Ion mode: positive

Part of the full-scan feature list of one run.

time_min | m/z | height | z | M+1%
7.59 | 167.105 | 4.0e3 | - | -
7.59 | 129.068 | 3.9e3 | - | -
7.59 | 151.147 | 3.9e3 | - | -
7.59 | 137.131 | 3.6e3 | - | -
7.59 | 609.486 | 3.5e3 | 1 | 49
7.59 | 625.514 | 3.4e3 | 1 | 44
7.59 | 766.569 | 1.9e4 | 1 | 31
7.59 | 437.301 | 1.9e4 | 1 | 24
7.59 | 850.554 | 1.7e4 | 1 | 37
7.59 | 669.415 | 1.7e4 | 1 | 40
7.59 | 782.851 | 1.6e4 | - | -
7.59 | 184.072 | 1.4e4 | - | -
7.59 | 812.611 | 1.4e4 | - | -
7.59 | 744.591 | 1.1e4 | - | -
7.59 | 603.534 | 9.6e3 | 1 | 41
7.59 | 734.567 | 9.2e3 | - | -
7.59 | 666.483 | 8.3e3 | - | -
7.59 | 774.609 | 5.6e3 | 1 | 33
7.59 | 633.518 | 5.6e3 | 1 | 44
7.59 | 816.583 | 5.5e3 | - | -
7.59 | 675.432 | 5.3e3 | 1 | 40
7.59 | 189.125 | 5.2e3 | - | -
7.59 | 346.271 | 5.2e3 | - | -
7.59 | 175.146 | 4.9e3 | - | -
7.59 | 169.026 | 4.7e3 | - | -
7.59 | 417.198 | 4.4e3 | - | -
7.59 | 793.552 | 4.0e3 | - | -
7.59 | 193.120 | 3.9e3 | - | -
7.59 | 805.549 | 3.8e3 | - | -
7.59 | 163.147 | 3.5e3 | - | -
7.59 | 601.517 | 3.5e3 | 1 | 42
7.60 | 480.345 | 1.8e4 | - | -
7.60 | 565.313 | 1.7e4 | 1 | 28
7.60 | 407.255 | 1.6e4 | 1 | 21
7.60 | 271.279 | 5.6e3 | - | -
7.60 | 729.584 | 5.2e3 | 1 | 35
7.60 | 772.615 | 5.0e3 | 1 | 40
7.60 | 338.340 | 4.8e3 | - | -
7.60 | 876.570 | 4.5e3 | 1 | 49
7.60 | 731.601 | 3.7e3 | - | -
7.61 | 411.181 | 7.7e3 | - | -
7.61 | 639.283 | 4.4e3 | 1 | 29
7.61 | 502.330 | 3.4e3 | - | -
7.61 | 425.286 | 9.0e3 | 1 | 24
7.61 | 219.210 | 4.3e3 | - | -
7.63 | 406.268 | 5.1e3 | - | -
7.63 | 740.482 | 4.6e3 | - | -
7.63 | 225.911 | 3.4e3 | - | -
7.64 | 217.104 | 6.0e3 | - | -
7.65 | 343.788 | 7.3e3 | - | -
7.65 | 143.959 | 3.9e3 | - | -
7.65 | 174.126 | 4.2e3 | - | -
7.66 | 149.081 | 4.6e3 | - | -
7.66 | 387.182 | 1.5e4 | 1 | 23
7.66 | 369.209 | 1.1e4 | 1 | 21
7.66 | 383.277 | 4.0e3 | - | -
7.67 | 506.360 | 6.0e3 | 1 | 30
7.67 | 375.225 | 1.5e4 | - | -
7.67 | 645.298 | 7.2e3 | 1 | 30
7.68 | 259.242 | 4.3e3 | - | -
7.68 | 750.535 | 3.6e3 | - | -
7.68 | 665.464 | 6.7e3 | - | -
7.68 | 149.130 | 4.7e3 | - | -
7.69 | 754.537 | 2.8e4 | 1 | 33
7.69 | 834.595 | 2.6e4 | 1 | 33
7.69 | 804.551 | 2.5e4 | 1 | 36
7.69 | 447.248 | 2.1e4 | 1 | 19
7.69 | 469.231 | 1.8e4 | 1 | 18
7.69 | 725.830 | 1.7e4 | - | -
7.69 | 794.596 | 1.4e4 | 1 | 30
7.69 | 481.266 | 1.3e4 | 1 | 21
7.69 | 723.494 | 1.3e4 | - | -
7.69 | 546.486 | 1.2e4 | 1 | 37
7.69 | 876.570 | 1.1e4 | 1 | 41
7.69 | 707.379 | 9.0e3 | - | -
7.69 | 344.242 | 8.7e3 | 1 | 27
7.69 | 793.551 | 8.3e3 | - | -
7.69 | 792.584 | 7.9e3 | - | -
7.69 | 360.222 | 7.7e3 | - | -
7.69 | 175.146 | 6.7e3 | - | -
7.69 | 790.560 | 6.6e3 | 1 | 29
7.69 | 437.193 | 6.5e3 | - | -
7.69 | 341.160 | 6.3e3 | - | -
7.69 | 193.157 | 6.0e3 | - | -
7.69 | 189.163 | 5.8e3 | - | -
7.69 | 161.132 | 5.7e3 | - | -
7.69 | 783.074 | 5.5e3 | - | -
7.69 | 828.547 | 5.1e3 | - | -
7.69 | 818.599 | 4.9e3 | 1 | 30
7.69 | 147.116 | 4.9e3 | - | -
7.69 | 207.173 | 4.7e3 | - | -
7.69 | 163.146 | 4.6e3 | - | -
7.69 | 808.873 | 4.3e3 | - | -
7.69 | 179.142 | 4.3e3 | - | -
7.69 | 133.101 | 4.0e3 | - | -
7.69 | 362.241 | 4.0e3 | - | -
7.69 | 401.279 | 3.8e3 | - | -
7.69 | 518.325 | 3.7e3 | - | -
7.69 | 756.550 | 2.6e4 | - | -
7.69 | 325.211 | 2.5e4 | 1 | 16
7.69 | 335.164 | 1.2e4 | 1 | 19
7.69 | 741.537 | 1.2e4 | - | -
7.69 | 666.483 | 1.1e4 | - | -
7.69 | 459.284 | 1.1e4 | 1 | 30
7.69 | 740.556 | 1.1e4 | - | -
7.69 | 639.388 | 8.6e3 | 1 | 34
7.69 | 393.199 | 8.2e3 | 1 | 19
7.69 | 757.542 | 7.7e3 | - | -
7.69 | 816.584 | 6.9e3 | 1 | 34
7.69 | 752.534 | 6.4e3 | - | -
7.69 | 848.541 | 5.3e3 | 1 | 34
7.69 | 461.186 | 4.7e3 | - | -
7.69 | 495.246 | 4.2e3 | - | -
7.69 | 303.218 | 4.2e3 | - | -
7.69 | 830.565 | 3.9e3 | - | -
7.69 | 709.376 | 3.8e3 | 1 | 32
7.69 | 893.552 | 3.6e3 | - | -
7.70 | 778.535 | 4.9e3 | 1 | 34
7.71 | 265.250 | 7.7e3 | 1 | 16
7.72 | 357.299 | 7.4e3 | - | -
7.72 | 401.284 | 5.4e3 | 1 | 28
7.73 | 429.298 | 3.5e3 | - | -
7.73 | 353.265 | 6.8e3 | - | -
7.73 | 415.234 | 6.8e3 | 1 | 26
7.74 | 485.359 | 8.2e3 | 1 | 27
7.74 | 166.101 | 3.7e3 | - | -
7.75 | 185.115 | 7.1e3 | - | -
7.75 | 167.989 | 3.8e3 | - | -
7.76 | 284.910 | 3.4e3 | - | -
7.77 | 280.098 | 4.3e3 | - | -
7.78 | 445.336 | 4.0e3 | - | -
7.78 | 427.304 | 7.8e3 | - | -
7.78 | 109.075 | 3.7e3 | - | -
7.79 | 510.354 | 1.7e4 | 1 | 22
7.79 | 229.142 | 6.0e3 | - | -
7.79 | 210.127 | 1.1e4 | 1 | 18
7.79 | 217.104 | 7.0e3 | - | -
7.79 | 807.580 | 4.5e3 | - | -
7.79 | 471.332 | 3.8e3 | - | -
7.79 | 281.212 | 3.7e3 | - | -
7.80 | 584.473 | 4.9e3 | 1 | 31
7.80 | 460.277 | 3.5e3 | - | -
7.80 | 574.383 | 1.6e4 | 1 | 29
7.80 | 166.106 | 4.3e3 | - | -
7.81 | 331.262 | 2.2e4 | 1 | 20
7.82 | 375.224 | 1.5e4 | 1 | 20
7.82 | 99.513 | 1.4e4 | - | -
7.82 | 387.181 | 6.0e3 | 1 | 22
7.82 | 437.194 | 5.2e3 | - | -
7.82 | 91.008 | 3.6e3 | - | -
7.82 | 265.253 | 2.1e4 | 1 | 18
7.82 | 247.241 | 7.3e3 | - | -
7.82 | 441.251 | 6.8e3 | 1 | 21
7.82 | 540.446 | 5.3e3 | 1 | 33
7.83 | 512.501 | 2.4e4 | 1 | 31
7.83 | 379.281 | 2.2e4 | 1 | 21
7.83 | 538.484 | 5.1e3 | 1 | 35
7.83 | 280.095 | 3.5e3 | - | -
7.83 | 558.352 | 1.2e4 | - | -
7.83 | 559.362 | 3.8e3 | - | -
7.84 | 165.989 | 1.1e4 | - | -
7.84 | 494.317 | 8.0e3 | - | -
7.84 | 501.375 | 4.4e3 | 1 | 35
7.84 | 496.421 | 3.8e3 | - | -
7.84 | 445.331 | 3.6e3 | - | -
7.85 | 600.399 | 2.0e4 | 1 | 29
7.85 | 796.590 | 6.7e3 | - | -
7.85 | 271.238 | 6.0e3 | - | -
7.85 | 351.226 | 2.5e4 | - | -
7.85 | 782.851 | 2.2e4 | - | -
7.85 | 345.209 | 1.6e4 | 1 | 17
7.85 | 538.343 | 6.6e3 | - | -
7.85 | 740.554 | 6.1e3 | - | -
7.85 | 767.574 | 5.6e3 | - | -
7.85 | 835.598 | 5.0e3 | 1 | 64
7.85 | 419.214 | 4.7e3 | - | -
7.85 | 725.830 | 4.6e3 | - | -
7.85 | 383.312 | 4.5e3 | - | -
7.85 | 329.231 | 3.7e3 | 1 | 37
7.85 | 290.258 | 3.4e3 | - | -
7.86 | 289.250 | 1.7e4 | - | -
7.87 | 457.347 | 5.2e3 | 1 | 32
7.87 | 167.986 | 4.7e3 | - | -
7.87 | 559.130 | 2.4e4 | 1 | 43
7.87 | 371.100 | 1.6e4 | 1 | 29
7.87 | 539.349 | 1.5e4 | 1 | 28
7.87 | 355.068 | 1.2e4 | 1 | 33
7.87 | 199.188 | 8.1e3 | - | -
7.87 | 196.312 | 5.1e3 | - | -
7.88 | 69.994 | 4.0e3 | - | -
7.89 | 770.607 | 3.9e3 | - | -
7.89 | 406.263 | 6.0e3 | - | -
7.89 | 439.320 | 4.3e3 | 1 | 32
7.90 | 98.960 | 1.8e4 | - | -
7.90 | 91.504 | 1.7e4 | - | -
7.91 | 100.510 | 5.6e3 | - | -
7.91 | 665.463 | 7.4e3 | - | -
7.92 | 279.092 | 2.2e4 | - | -
7.92 | 709.493 | 4.5e3 | - | -
7.92 | 284.910 | 3.6e3 | - | -
7.93 | 100.956 | 6.6e3 | - | -
7.93 | 145.954 | 4.1e3 | - | -
7.93 | 565.361 | 1.4e4 | 1 | 28
7.93 | 437.195 | 4.6e3 | - | -
7.93 | 825.480 | 3.4e3 | - | -
7.94 | 140.995 | 1.4e4 | - | -
7.94 | 428.335 | 7.1e3 | - | -
7.94 | 328.319 | 6.7e3 | - | -
7.95 | 217.104 | 7.7e3 | - | -
7.95 | 229.139 | 7.4e3 | - | -
7.95 | 142.988 | 6.2e3 | - | -
7.96 | 236.070 | 5.1e3 | - | -
7.96 | 460.273 | 4.0e3 | - | -
7.96 | 143.959 | 9.3e3 | - | -
7.96 | 472.361 | 6.8e3 | - | -
7.97 | 533.387 | 1.2e4 | - | -
7.97 | 186.981 | 6.1e3 | - | -
7.97 | 461.298 | 4.2e3 | 1 | 27
7.97 | 247.167 | 3.5e3 | - | -
7.98 | 184.985 | 1.6e4 | - | -
7.98 | 359.240 | 5.1e3 | - | -
7.98 | 538.331 | 1.4e4 | 1 | 24
7.98 | 111.020 | 5.5e3 | - | -
7.98 | 604.435 | 3.8e3 | - | -
7.98 | 280.095 | 3.6e3 | - | -
7.98 | 384.308 | 3.4e3 | - | -
7.99 | 536.410 | 4.3e3 | - | -
7.99 | 351.225 | 4.2e3 | - | -
8.00 | 307.263 | 8.7e3 | 1 | 21
8.00 | 363.181 | 7.2e3 | - | -
8.00 | 667.553 | 5.0e3 | 1 | 50
8.00 | 626.403 | 4.2e3 | - | -
8.01 | 125.986 | 2.6e4 | - | -
8.01 | 284.297 | 1.6e4 | - | -
8.01 | 332.333 | 1.2e4 | - | -
8.01 | 393.212 | 8.5e3 | - | -
8.01 | 280.099 | 8.2e3 | - | -
8.01 | 310.313 | 5.3e3 | - | -
8.01 | 377.241 | 2.0e4 | 1 | 16
8.01 | 400.304 | 4.3e3 | - | -
8.01 | 371.225 | 3.5e3 | - | -
8.02 | 389.198 | 2.0e4 | 1 | 22
8.02 | 759.571 | 1.5e4 | - | -
8.02 | 760.867 | 1.5e4 | - | -
8.02 | 199.189 | 7.5e3 | - | -
8.02 | 564.339 | 6.7e3 | - | -
8.02 | 354.285 | 5.7e3 | - | -
8.02 | 518.355 | 3.7e3 | - | -
8.02 | 746.600 | 2.2e4 | 1 | 39
8.02 | 562.422 | 6.5e3 | 1 | 31
8.02 | 772.615 | 6.4e3 | - | -
8.02 | 882.491 | 5.4e3 | 1 | 67
8.02 | 718.573 | 4.3e3 | - | -
8.03 | 796.594 | 4.6e3 | - | -
8.03 | 745.594 | 4.0e3 | - | -
8.03 | 422.301 | 5.0e3 | 1 | 21
8.04 | 538.422 | 1.8e4 | 1 | 27
8.04 | 560.406 | 1.2e4 | 1 | 36
8.04 | 169.026 | 4.0e3 | - | -
8.05 | 229.142 | 7.4e3 | - | -
8.05 | 280.095 | 3.8e3 | - | -
8.06 | 489.361 | 7.8e3 | - | -
8.06 | 166.103 | 5.4e3 | - | -
8.06 | 466.532 | 3.4e3 | 1 | 33
8.06 | 540.534 | 2.2e4 | 1 | 33
8.08 | 564.437 | 1.5e4 | 1 | 28
8.08 | 565.439 | 4.3e3 | - | -
8.08 | 421.269 | 3.9e3 | - | -
8.08 | 461.267 | 7.3e3 | 1 | 27
8.09 | 433.270 | 2.6e4 | 1 | 21
8.09 | 586.420 | 1.4e4 | 1 | 31
8.09 | 372.291 | 1.0e4 | 1 | 21
8.09 | 713.445 | 5.8e3 | 1 | 40
8.09 | 104.106 | 5.6e3 | - | -
8.09 | 867.541 | 2.3e4 | - | -
8.09 | 893.558 | 6.0e3 | - | -
8.09 | 483.246 | 4.6e3 | - | -
8.10 | 199.188 | 7.9e3 | - | -
8.10 | 439.316 | 4.6e3 | - | -
8.13 | 546.392 | 8.4e3 | 1 | 27
8.13 | 339.288 | 1.6e4 | 1 | 21
8.14 | 868.543 | 8.9e3 | - | -
8.14 | 327.228 | 4.3e3 | - | -
8.14 | 625.391 | 2.1e4 | 1 | 30
8.14 | 833.582 | 1.6e4 | - | -
8.14 | 339.182 | 1.4e4 | - | -
8.14 | 666.480 | 1.3e4 | 1 | 36
8.14 | 742.532 | 8.4e3 | - | -
8.14 | 824.552 | 7.6e3 | - | -
8.14 | 818.591 | 6.4e3 | - | -
8.14 | 793.551 | 6.2e3 | - | -
8.14 | 764.547 | 5.4e3 | 1 | 34
8.14 | 236.073 | 5.2e3 | - | -
8.14 | 563.232 | 5.0e3 | 1 | 22
8.14 | 702.558 | 5.0e3 | - | -
8.14 | 568.372 | 4.9e3 | 1 | 36
8.14 | 283.261 | 4.4e3 | - | -
8.14 | 753.599 | 3.8e3 | - | -
8.15 | 725.830 | 2.2e4 | 1 | 5
8.15 | 783.073 | 2.1e4 | - | -
8.15 | 380.208 | 2.0e4 | 1 | 20
8.15 | 361.234 | 1.6e4 | 1 | 21
8.15 | 740.553 | 1.5e4 | - | -
8.15 | 778.536 | 1.4e4 | 1 | 34
8.15 | 876.566 | 1.3e4 | 1 | 40
8.15 | 816.582 | 1.3e4 | 1 | 29
8.15 | 808.871 | 1.2e4 | - | -
8.15 | 792.585 | 1.1e4 | - | -
8.15 | 830.561 | 1.0e4 | 1 | 20
8.15 | 752.527 | 9.8e3 | - | -
8.15 | 790.559 | 8.9e3 | 1 | 35
8.15 | 481.266 | 7.4e3 | 1 | 19
8.15 | 437.196 | 6.4e3 | 1 | 25
8.15 | 848.538 | 6.3e3 | 1 | 35
8.15 | 818.598 | 6.1e3 | 1 | 35
8.15 | 854.562 | 6.0e3 | 1 | 37
8.15 | 327.222 | 5.3e3 | - | -
8.15 | 247.244 | 5.2e3 | - | -
8.15 | 783.212 | 5.1e3 | - | -
8.15 | 749.510 | 4.5e3 | - | -
8.15 | 337.104 | 4.4e3 | - | -
8.15 | 630.445 | 3.5e3 | 1 | 46
8.15 | 413.266 | 2.0e4 | 1 | 23
8.15 | 301.075 | 9.5e3 | 1 | 20
8.15 | 341.177 | 4.8e3 | - | -
8.15 | 577.520 | 4.0e3 | 1 | 39
8.16 | 701.556 | 1.1e4 | - | -
8.17 | 681.576 | 1.1e4 | 1 | 42
8.17 | 494.317 | 1.0e4 | - | -
8.18 | 706.585 | 3.7e3 | - | -
8.18 | 158.153 | 3.6e3 | - | -
8.18 | 651.564 | 7.3e3 | 1 | 42
8.19 | 236.070 | 5.7e3 | - | -
8.19 | 670.419 | 3.8e3 | - | -
8.20 | 365.302 | 1.3e4 | 1 | 20
8.21 | 590.452 | 4.0e3 | 1 | 35
8.21 | 383.203 | 1.1e4 | - | -
8.21 | 512.502 | 3.5e3 | 1 | 39
8.22 | 719.626 | 5.0e3 | 1 | 54
8.22 | 166.101 | 4.9e3 | - | -
8.22 | 713.447 | 4.0e3 | - | -
8.23 | 496.375 | 3.7e3 | - | -
8.24 | 185.114 | 6.8e3 | - | -
8.24 | 166.106 | 6.1e3 | - | -
8.24 | 445.336 | 4.1e3 | - | -
8.25 | 494.565 | 8.9e3 | 1 | 36
8.25 | 136.021 | 5.3e3 | - | -
8.25 | 516.388 | 3.5e3 | - | -
8.26 | 280.098 | 3.7e3 | - | -
8.28 | 425.214 | 7.0e3 | 1 | 22
8.29 | 194.153 | 1.7e4 | - | -
8.29 | 568.565 | 3.9e3 | 1 | 36
8.30 | 354.284 | 6.6e3 | - | -
8.30 | 640.585 | 4.1e3 | 1 | 46
8.30 | 336.323 | 4.7e3 | - | -
8.31 | 359.240 | 6.8e3 | - | -
8.31 | 568.429 | 4.1e3 | 1 | 33
8.31 | 610.576 | 5.2e3 | 1 | 35
8.31 | 340.229 | 3.9e3 | - | -
8.34 | 428.335 | 6.4e3 | - | -
8.34 | 163.098 | 3.8e3 | - | -
8.35 | 357.137 | 7.2e3 | - | -
8.35 | 516.384 | 3.8e3 | - | -
8.35 | 372.291 | 1.0e4 | - | -
8.36 | 429.316 | 7.7e3 | 1 | 26
8.36 | 280.095 | 3.8e3 | - | -
8.37 | 312.090 | 5.3e3 | 1 | 19
8.37 | 341.304 | 1.1e4 | 1 | 20
8.39 | 633.150 | 1.0e4 | 1 | 51
8.39 | 371.099 | 4.6e3 | 1 | 40
8.39 | 355.069 | 4.1e3 | 1 | 32
8.40 | 284.295 | 3.6e3 | - | -
8.41 | 248.055 | 4.5e3 | - | -
8.41 | 415.219 | 3.9e3 | - | -
8.43 | 229.139 | 8.8e3 | - | -
8.43 | 406.265 | 6.6e3 | - | -
8.43 | 236.073 | 5.5e3 | - | -
8.43 | 487.279 | 3.8e3 | - | -
8.43 | 820.613 | 3.7e3 | - | -
8.44 | 686.437 | 5.2e3 | - | -
8.45 | 149.081 | 5.5e3 | - | -
8.45 | 236.070 | 5.2e3 | - | -
8.45 | 487.273 | 3.4e3 | - | -
8.46 | 708.507 | 2.7e4 | - | -
8.46 | 522.596 | 1.2e4 | 1 | 37
8.46 | 776.583 | 6.6e3 | 1 | 25
8.46 | 663.452 | 2.6e4 | - | -
8.46 | 685.434 | 1.4e4 | - | -
8.46 | 737.514 | 5.5e3 | 1 | 44
8.46 | 148.087 | 5.5e3 | - | -
8.47 | 732.557 | 1.6e4 | 1 | 37
8.47 | 229.139 | 8.5e3 | - | -
8.47 | 709.509 | 1.1e4 | 1 | 28
8.48 | 567.377 | 8.1e3 | 1 | 32
8.48 | 406.262 | 5.8e3 | - | -
8.48 | 693.489 | 1.0e4 | 1 | 32
8.48 | 247.167 | 5.0e3 | - | -
8.49 | 688.534 | 1.8e4 | 1 | 38
8.49 | 217.104 | 9.3e3 | - | -
8.50 | 593.393 | 5.4e3 | 1 | 35
